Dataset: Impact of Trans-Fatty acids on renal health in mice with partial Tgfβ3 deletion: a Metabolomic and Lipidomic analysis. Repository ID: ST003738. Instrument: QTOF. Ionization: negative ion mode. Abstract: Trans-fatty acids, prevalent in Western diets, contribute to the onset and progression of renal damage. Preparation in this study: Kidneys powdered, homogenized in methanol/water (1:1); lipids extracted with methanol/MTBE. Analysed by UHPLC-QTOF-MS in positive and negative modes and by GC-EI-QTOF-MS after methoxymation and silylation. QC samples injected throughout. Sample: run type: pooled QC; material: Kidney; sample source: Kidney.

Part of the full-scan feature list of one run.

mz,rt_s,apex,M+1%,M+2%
309.096,42,4.4e3,-,-
378.081,42,4.0e3,-,-
267.073,43,1.8e5,11,2
146.045,43,6.0e4,6,-
102.055,43,3.9e4,5,-
243.062,43,3.8e4,-,-
181.965,43,2.8e4,-,-
132.029,43,1.8e4,-,-
142.997,43,1.4e4,-,-
92.927,43,1.3e4,-,-
279.037,43,1.2e4,-,-
390.954,43,1.2e4,-,-
183.962,43,1.1e4,-,-
139.983,43,1.1e4,-,-
293.042,43,1.1e4,-,-
282.084,43,1.1e4,-,-
94.924,43,9.8e3,-,-
179.055,43,9.3e3,-,-
325.031,43,8.2e3,-,-
392.951,43,7.9e3,-,-
110.024,43,7.7e3,-,-
250.993,43,6.1e3,-,-
356.098,43,6.1e3,25,-
414.070,43,5.9e3,-,-
106.980,43,5.3e3,-,-
175.024,43,5.3e3,-,-
304.063,43,5.2e3,-,-
59.014,43,5.2e3,-,-
99.008,43,5.1e3,-,-
92.026,43,4.6e3,-,-
178.017,43,4.2e3,-,-
101.023,43,4.2e3,-,-
71.013,43,4.0e3,-,-
124.007,44,1.0e6,3,4
360.071,44,6.2e4,14,4
271.003,44,6.1e4,8,9
135.030,44,5.5e4,7,-
193.035,44,4.5e4,7,-
151.025,44,3.5e4,8,-
128.034,44,3.4e4,8,-
214.048,44,3.4e4,-,-
286.977,44,2.3e4,-,-
113.024,44,1.2e4,-,-
108.019,44,1.1e4,-,-
340.032,44,1.1e4,-,-
167.020,44,1.0e4,-,-
111.019,44,9.4e3,-,-
377.085,44,6.6e3,-,-
140.011,44,6.5e3,-,-
383.109,44,5.4e3,-,-
288.975,44,5.1e3,-,-
507.067,44,5.0e3,-,-
115.003,44,5.0e3,-,-
203.798,44,4.6e3,-,-
485.085,44,4.6e3,-,-
418.000,44,4.1e3,-,-
433.976,44,4.1e3,-,-
336.060,44,3.9e3,-,-
160.842,45,9.1e5,-,-
162.839,45,8.2e5,-,-
197.807,45,5.6e5,-,-
195.810,45,4.6e5,-,-
199.804,45,2.7e5,-,-
164.835,45,2.6e5,-,-
185.021,45,1.1e5,5,-
381.110,45,6.4e4,-,-
201.801,45,4.9e4,-,-
158.846,45,4.5e4,-,-
337.044,45,4.0e4,12,3
195.050,45,2.7e4,-,-
166.832,45,2.4e4,-,-
193.814,45,2.3e4,-,-
152.995,45,1.8e4,-,-
161.841,45,1.8e4,-,-
218.103,45,1.7e4,11,-
163.838,45,1.6e4,-,-
198.807,45,1.1e4,-,-
196.810,45,8.4e3,-,-
245.043,45,8.0e3,-,-
332.018,45,7.8e3,-,-
420.033,45,6.1e3,16,-
133.014,45,5.9e3,-,-
200.804,45,5.2e3,-,-
165.835,45,5.2e3,-,-
528.107,45,4.3e3,36,-
146.081,45,4.0e3,-,-
347.991,45,3.9e3,-,-
242.080,46,2.4e5,-,-
125.872,46,1.9e5,-,-
273.038,46,1.5e5,8,3
127.869,46,1.3e5,-,-
110.985,46,5.0e4,-,-
292.072,46,2.2e4,13,34
129.866,46,2.2e4,-,-
185.874,46,1.5e4,19,60
78.959,46,1.4e4,-,-
123.877,46,1.1e4,-,-
273.910,46,1.0e4,-,-
442.125,46,9.8e3,15,-
141.867,46,9.3e3,-,-
200.880,46,8.8e3,-,-
309.886,46,6.9e3,-,-
311.883,46,5.7e3,-,-
143.864,46,5.5e3,-,-
241.011,46,5.3e3,-,-
177.844,46,5.1e3,-,-
179.841,46,4.7e3,-,-
275.907,46,3.9e3,-,-
346.127,47,1.5e4,15,-
157.844,47,6.5e3,-,-
288.876,47,5.9e3,-,-
233.860,47,5.8e3,-,-
290.873,47,5.8e3,-,-
171.006,47,5.1e3,-,-
159.842,47,4.8e3,-,-
530.141,47,4.7e3,-,-
219.845,47,4.4e3,-,-
235.857,47,3.9e3,-,-
187.041,48,3.2e4,7,-
955.972,48,1.9e4,21,36
115.020,48,1.4e4,-,-
186.044,48,7.9e3,-,-
660.168,48,5.0e3,36,-
187.097,48,4.3e3,-,-
114.024,48,3.9e3,-,-
89.024,49,2.5e4,4,-
178.920,49,5.9e3,-,-
302.101,50,4.0e4,11,3
197.991,50,8.5e3,-,-
213.015,50,7.5e3,-,-
412.168,50,6.4e3,-,-
277.122,50,6.0e3,-,-
181.000,50,5.0e3,-,-
376.191,51,9.2e3,20,-
514.285,52,2.5e4,28,11
121.029,52,6.1e3,-,-
211.002,52,4.6e3,-,-
93.035,52,4.4e3,-,-
213.056,53,1.1e4,-,-
409.109,53,8.1e3,28,-
300.049,53,6.2e3,14,-
317.082,53,5.9e3,24,-
243.027,53,5.5e3,-,-
126.996,54,5.4e4,6,30
368.088,54,7.9e3,15,-
354.072,54,7.4e3,14,-
96.967,56,3.0e4,-,-
347.093,57,5.8e3,28,-
239.060,63,1.3e4,22,14
289.087,63,1.0e4,-,-
223.028,64,4.3e4,21,14
383.983,64,3.6e4,27,15
329.030,64,1.5e4,26,-
269.123,64,5.7e3,20,-
338.985,65,9.2e3,34,-
365.164,65,4.0e3,-,-
328.956,65,3.9e3,-,-
355.029,66,2.0e4,25,-
151.897,66,4.5e3,-,-
294.994,68,7.7e3,-,-
311.223,71,7.2e3,17,-
152.904,71,4.3e3,-,-
982.990,80,7.8e3,-,-
239.061,81,9.3e3,-,-
417.229,83,1.0e4,24,6
265.148,84,1.8e5,13,4
96.962,84,2.7e4,-,-
297.153,89,2.7e4,19,6
309.175,95,6.4e4,16,-
206.988,97,4.2e3,-,-
666.060,98,3.6e4,47,14
295.228,99,9.3e3,22,-
353.201,100,3.7e4,18,5
397.227,103,1.8e4,23,7
441.253,104,8.9e3,21,12
311.169,105,1.0e5,17,4
485.280,105,4.7e3,26,-
183.012,105,4.0e3,-,-
297.244,109,7.6e3,25,-
293.180,116,5.9e4,15,4
421.227,119,4.7e3,24,-
555.273,120,4.9e3,32,-
507.273,121,6.3e3,28,-
325.185,125,1.3e5,18,4
500.279,130,6.3e4,27,5
612.331,130,1.9e4,39,-
544.268,130,7.4e3,26,6
303.233,131,7.7e3,25,-
564.331,132,3.5e4,29,6
588.331,133,3.1e4,30,-
337.206,133,2.1e4,19,-
524.279,138,6.2e4,26,5
500.279,140,8.6e4,26,5
476.279,140,1.5e4,25,6
568.266,140,3.9e3,36,-
381.232,141,1.2e4,19,-
452.278,143,7.9e3,25,-
504.310,144,5.0e3,33,-
425.258,145,5.5e3,27,-
483.274,146,1.3e4,26,8
255.011,149,7.3e3,-,-
339.201,150,6.2e4,20,6
509.289,150,6.0e3,25,-
590.346,153,4.6e3,33,-
226.998,153,3.9e3,-,-
736.138,154,1.8e4,54,18
656.378,156,7.5e3,33,12
452.279,157,5.5e4,23,4
526.295,157,4.1e3,-,-
496.269,159,1.3e4,26,6
255.233,159,4.8e3,19,-
540.332,162,1.4e5,25,5
480.310,162,2.2e4,28,5
180.974,162,1.2e4,-,-
134.988,162,7.6e3,-,-
608.319,162,5.2e3,37,10
321.211,166,6.3e3,16,-
136.984,167,1.2e4,-,-
526.295,169,5.6e3,36,-
498.193,174,3.9e3,34,-
608.356,176,4.4e3,28,16
478.295,177,6.3e4,26,-
281.249,177,4.0e3,19,-
685.402,182,8.0e3,47,11
566.347,183,2.3e4,33,7
423.253,184,4.5e3,30,14
506.326,184,3.9e3,27,-
522.284,185,1.1e4,28,-
436.284,191,1.7e4,24,-
642.399,192,7.5e3,37,9
474.192,194,3.9e3,-,-
485.283,195,5.4e3,38,-
599.321,198,2.1e4,30,9
252.997,201,6.1e3,-,-
526.352,205,1.1e4,29,6
480.310,209,1.2e4,28,6
462.299,213,1.6e4,27,-
500.208,219,1.3e4,30,6
490.179,219,4.1e3,32,33
471.255,220,5.3e3,25,-
610.372,227,1.1e4,31,9
480.311,228,1.1e5,23,4
327.233,228,3.2e4,22,4
283.264,228,5.7e3,24,-
548.297,229,4.8e3,26,-
546.282,229,4.0e3,27,-
524.300,231,7.7e4,26,5
437.268,232,7.5e3,-,-
465.208,232,4.4e3,29,-
303.233,233,4.2e4,21,3
449.163,233,5.2e3,27,25
439.208,233,5.2e3,28,80
480.181,233,4.4e3,33,-
279.233,234,6.6e3,20,-
415.209,234,6.0e3,20,-
425.163,234,3.9e3,29,29
508.341,237,8.7e3,31,-
568.363,238,6.6e4,30,7
419.257,255,6.1e3,25,-
180.989,255,4.8e3,-,-
178.978,260,7.2e3,-,-
391.209,264,1.1e4,21,-
401.164,264,6.4e3,26,23
446.162,264,6.2e3,25,-
389.213,264,5.4e3,22,-
417.208,265,8.9e3,22,-
432.182,265,6.9e3,27,-
255.233,265,6.1e3,-,-
403.228,265,3.9e3,28,-
451.283,270,4.0e3,32,-
464.315,278,1.2e4,28,-
329.249,280,6.7e3,28,-
281.249,295,7.8e3,23,-
427.179,295,5.7e3,23,23
443.223,295,5.2e3,27,-
458.197,295,5.0e3,28,-
417.224,297,6.6e3,21,-
473.273,299,6.2e3,26,-
492.195,299,5.3e3,36,29
502.224,300,1.5e4,24,7
465.306,328,1.1e5,28,8
533.292,329,4.9e3,33,-
180.988,355,3.9e3,-,-
224.965,369,5.2e3,-,-
445.239,376,6.0e3,28,-
419.240,376,6.0e3,21,-
283.264,376,5.7e3,21,-
460.213,376,5.7e3,27,-
429.195,376,5.4e3,22,22
474.193,376,4.4e3,30,-
180.989,391,4.1e3,-,-
606.040,409,3.9e3,-,-
270.971,413,4.7e3,-,-
532.022,470,5.8e3,-,-
281.010,472,1.1e4,-,-
328.956,488,4.1e3,-,-
458.003,493,9.4e3,-,-
447.976,554,4.1e3,-,-
375.951,555,4.6e3,-,-
373.954,556,9.7e3,-,-
130.966,564,8.1e3,-,-
352.858,564,3.9e3,-,-
162.983,565,1.3e4,-,-
91.912,565,9.2e3,-,-
190.929,565,8.4e3,-,-
58.959,565,4.0e3,-,-
547.323,566,8.9e4,34,6
521.324,566,3.3e4,31,7
576.276,566,9.3e3,38,9
519.327,566,8.1e3,37,-
887.671,566,8.0e3,64,19
533.343,566,7.6e3,39,-
118.993,566,5.0e3,-,-
92.920,566,3.9e3,-,-
566.247,567,3.5e4,33,38
556.218,567,2.1e4,34,68
174.956,567,1.3e4,-,-
994.936,567,9.1e3,22,-
146.939,569,1.0e4,-,-
776.499,595,3.6e4,44,17
252.997,602,4.7e3,-,-
904.600,610,1.3e4,56,20
281.010,626,9.4e3,21,-
299.936,643,4.0e3,-,-
329.030,645,4.6e3,-,-
922.610,653,8.0e3,59,21
355.029,663,1.3e4,-,-
1068.668,667,6.8e3,60,23
865.502,668,4.1e3,55,23
778.515,670,5.1e4,44,19
817.501,680,4.7e3,-,-
745.551,681,8.3e4,40,10
813.538,682,6.0e3,-,-
906.616,683,2.1e4,56,17
769.502,683,4.6e3,48,17
384.984,696,9.1e3,-,-
733.550,706,6.3e3,-,-
373.954,710,1.1e4,-,-
328.956,713,4.6e3,-,-
447.976,718,4.5e3,-,-
254.937,721,4.8e3,-,-
375.951,723,5.0e3,33,-
385.982,725,4.9e3,-,-
255.010,726,4.0e3,15,-
744.563,727,7.6e3,-,-
679.411,732,5.7e3,41,10
580.495,733,2.9e4,40,9
383.983,741,3.3e4,-,-
220.976,741,5.0e3,-,-
774.528,742,4.2e3,49,-
532.021,743,6.8e3,42,-
878.513,747,6.1e3,49,15
747.569,748,6.9e5,44,9
819.515,748,5.8e3,54,21
828.095,748,4.7e3,67,-
737.535,748,4.7e3,49,51
815.554,749,4.1e4,43,12
687.545,749,1.9e4,41,11
799.532,749,4.0e3,-,-
877.523,749,4.0e3,-,-
892.488,750,1.1e4,-,-
893.493,750,1.1e4,41,32
264.966,751,5.2e3,-,-
458.003,752,1.1e4,-,-
606.040,752,4.8e3,-,-
309.964,753,1.0e4,-,-
760.492,755,7.6e3,50,-
771.518,757,7.3e3,53,15
712.492,759,4.8e3,-,-
736.492,762,1.7e4,-,-
881.519,764,3.0e4,49,-
737.499,766,7.7e3,-,-
833.518,767,1.6e4,51,16
769.502,769,4.2e3,48,-
857.519,772,5.9e4,46,13
750.531,775,9.6e3,44,13
719.487,777,4.5e3,-,-
849.548,778,5.3e3,-,-
848.545,784,9.1e3,-,-
338.984,784,7.7e3,-,-
116.929,786,6.9e3,-,-
824.544,789,1.1e4,52,-
294.994,790,5.7e3,-,-
787.511,791,9.6e3,-,-
127.870,792,4.7e3,-,-
786.508,794,2.0e4,-,-
125.873,794,7.1e3,-,-
800.544,796,1.8e4,46,-
750.582,798,8.2e3,27,-
809.529,800,1.5e4,49,16
773.581,800,8.1e3,47,15
808.549,801,1.3e4,-,-
764.516,801,5.3e3,23,-
874.560,802,1.9e4,55,20
745.502,804,1.7e4,44,17
536.505,806,5.6e3,38,-
599.500,806,5.4e3,40,-
582.512,807,1.1e5,35,8
681.428,807,2.2e4,41,11
671.399,807,9.8e3,41,37
